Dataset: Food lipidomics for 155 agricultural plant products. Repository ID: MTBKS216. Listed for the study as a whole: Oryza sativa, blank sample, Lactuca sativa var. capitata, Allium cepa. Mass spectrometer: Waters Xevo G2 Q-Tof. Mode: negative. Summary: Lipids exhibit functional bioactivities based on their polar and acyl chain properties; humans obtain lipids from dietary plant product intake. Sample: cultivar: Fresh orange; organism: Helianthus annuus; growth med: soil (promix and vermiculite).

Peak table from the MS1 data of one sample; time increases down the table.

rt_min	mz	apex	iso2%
5.95	854.614	7.1e2	-
5.95	921.692	2.4e2	-
5.96	1027.739	6.7e2	-
5.96	758.631	3.0e2	-
5.96	1029.742	2.8e2	-
5.96	142.880	2.0e2	-
5.96	694.460	1.8e2	-
5.97	912.668	4.6e2	-
5.98	901.655	5.1e2	-
5.98	842.584	3.6e2	-
5.98	920.691	2.7e2	-
5.98	869.621	2.5e2	-
5.98	159.979	1.5e2	-
5.99	930.725	3.5e2	-
5.99	691.428	3.2e2	-
5.99	895.606	1.6e2	-
6.00	693.458	7.1e2	-
6.00	900.674	6.9e2	-
6.00	874.633	5.1e2	-
6.00	894.614	3.6e2	-
6.00	952.524	2.0e2	-
6.00	134.896	1.8e2	-
6.00	927.578	1.7e2	-
6.01	158.972	6.3e2	-
6.01	974.594	3.2e2	-
6.01	124.049	1.6e2	-
6.03	924.603	6.7e2	-
6.03	580.460	5.9e2	-
6.03	677.443	5.0e2	-
6.03	847.618	4.6e2	-
6.03	835.625	3.8e2	-
6.03	886.639	2.2e2	-
6.04	765.620	4.6e2	-
6.04	890.661	4.2e2	-
6.06	322.716	1.8e2	-
6.10	697.477	2.7e2	-
6.11	884.652	2.3e2	-
6.12	729.642	5.1e2	-
6.12	702.616	4.0e2	-
6.12	901.700	2.3e2	-
6.12	197.808	3.7e2	-
6.12	180.831	3.4e2	-
6.12	850.662	2.3e2	-
6.12	673.475	2.3e2	-
6.12	195.810	2.1e2	-
6.12	915.707	1.6e2	-
6.12	811.633	1.5e2	-
6.13	693.448	5.9e2	-
6.13	914.690	3.1e2	-
6.13	704.629	2.0e2	-
6.13	872.567	5.9e2	-
6.13	697.486	3.5e2	-
6.13	729.636	3.1e2	-
6.13	885.666	2.8e2	-
6.14	742.653	3.5e2	-
6.14	505.462	1.8e2	-
6.14	134.895	1.7e2	-
6.14	142.877	3.6e2	-
6.14	766.620	3.6e2	-
6.14	563.501	2.4e2	-
6.14	589.527	2.1e2	-
6.14	187.940	1.6e2	-
6.14	696.469	4.0e2	-
6.14	842.583	3.2e2	-
6.14	911.612	2.6e2	-
6.16	876.661	6.1e2	-
6.16	883.663	4.2e2	-
6.16	741.637	4.0e2	-
6.16	912.657	2.7e2	-
6.16	902.660	2.0e2	-
6.16	900.659	1.8e2	-
6.16	715.620	1.6e2	-
6.16	101.934	1.6e2	-
6.17	793.665	2.6e2	-
6.17	696.638	2.3e2	-
6.18	838.626	3.7e2	-
6.18	792.701	2.5e2	-
6.18	142.881	2.4e2	-
6.19	907.682	2.0e2	-
6.19	905.655	1.6e2	-
6.20	669.451	5.7e2	-
6.20	747.637	4.2e2	-
6.20	874.668	2.4e2	-
6.20	806.616	6.2e2	-
6.20	794.676	2.5e2	-
6.21	695.461	7.4e2	-
6.21	144.882	3.2e2	-
6.21	1092.754	2.3e2	-
6.22	761.594	4.9e2	-
6.22	808.596	3.4e2	-
6.22	127.049	2.0e2	-
6.22	936.713	3.4e2	-
6.22	157.929	3.1e2	-
6.22	862.684	2.8e2	-
6.22	505.462	2.2e2	-
6.23	180.839	5.0e2	-
6.23	827.628	3.6e2	-
6.23	938.546	3.4e2	-
6.23	747.628	3.0e2	-
6.23	843.601	2.6e2	-
6.23	123.053	2.3e2	-
6.23	946.751	2.2e2	-
6.23	137.008	1.6e2	-
6.23	982.672	1.6e2	-
6.23	868.629	6.1e2	-
6.23	935.706	4.5e2	-
6.23	197.808	4.3e2	-
6.23	851.647	4.0e2	-
6.23	966.644	2.4e2	-
6.23	899.728	2.2e2	-
6.23	199.801	1.5e2	-
6.24	938.535	4.1e2	-
6.24	136.049	2.8e2	-
6.24	888.670	2.0e2	-
6.24	934.715	5.1e2	-
6.24	852.640	3.0e2	-
6.24	670.450	2.4e2	-
6.25	100.935	7.3e2	-
6.25	911.667	5.3e2	-
6.25	696.461	4.1e2	-
6.25	996.715	2.8e2	-
6.25	123.057	3.8e2	-
6.25	916.704	2.9e2	-
6.25	928.702	2.3e2	-
6.25	1058.724	1.6e2	-
6.26	935.725	4.1e2	-
6.26	898.724	3.8e2	-
6.26	902.669	3.6e2	-
6.26	669.456	3.3e2	-
6.26	106.038	3.1e2	-
6.26	905.653	1.6e2	-
6.26	725.665	1.6e2	-
6.26	952.713	1.5e2	-
6.26	842.644	3.3e2	-
6.26	894.653	2.6e2	-
6.26	692.432	2.4e2	-
6.26	802.550	2.2e2	-
6.26	875.659	4.4e2	-
6.26	937.534	3.7e2	-
6.26	939.546	3.0e2	-
6.26	877.667	2.3e2	-
6.26	127.049	2.1e2	-
6.27	673.487	3.2e2	-
6.27	485.283	2.2e2	-
6.27	320.723	2.1e2	-
6.27	144.886	1.7e2	-
6.27	912.683	1.7e2	-
6.27	691.432	3.4e2	-
6.27	966.634	2.7e2	-
6.27	843.664	2.0e2	-
6.27	187.942	1.7e2	-
6.28	1029.780	4.5e2	-
6.28	563.503	3.8e2	-
6.28	905.668	1.7e2	-
6.28	938.529	3.3e2	-
6.28	195.810	2.7e2	-
6.29	669.443	5.2e2	-
6.29	672.469	5.0e2	-
6.29	842.597	3.9e2	-
6.29	931.681	2.4e2	-
6.29	1003.752	2.2e2	-
6.29	148.049	1.9e2	-
6.29	938.621	3.5e2	-
6.29	876.651	3.4e2	-
6.29	887.678	3.2e2	-
6.29	842.668	3.2e2	-
6.29	142.879	2.7e2	-
6.30	197.803	4.5e2	-
6.30	123.052	3.3e2	-
6.30	904.650	4.4e2	-
6.30	871.552	2.4e2	-
6.31	939.531	2.0e2	-
6.31	697.479	4.1e2	-
6.31	691.454	4.0e2	-
6.31	1055.798	2.0e2	-
6.31	563.515	1.6e2	-
6.31	696.477	3.9e2	-
6.32	694.455	4.5e2	-
6.32	1442.888	2.0e2	-
6.32	1057.738	5.7e2	-
6.33	791.409	2.0e2	-
6.33	322.711	3.2e2	-
6.33	710.669	1.7e2	-
6.33	916.712	4.6e2	-
6.33	747.632	2.1e2	-
6.34	697.465	4.7e2	-
6.34	727.655	2.6e2	-
6.34	148.050	2.1e2	-
6.34	877.642	1.5e2	-
6.34	1058.757	3.5e2	-
6.34	916.696	2.2e2	-
6.35	137.011	2.7e2	-
6.35	144.883	2.5e2	-
6.35	592.534	2.1e2	-
6.35	884.634	1.7e2	-
6.35	180.840	7.3e2	-
6.35	669.451	7.0e2	-
6.35	828.639	4.3e2	-
6.35	746.642	3.4e2	-
6.35	320.718	1.8e2	-
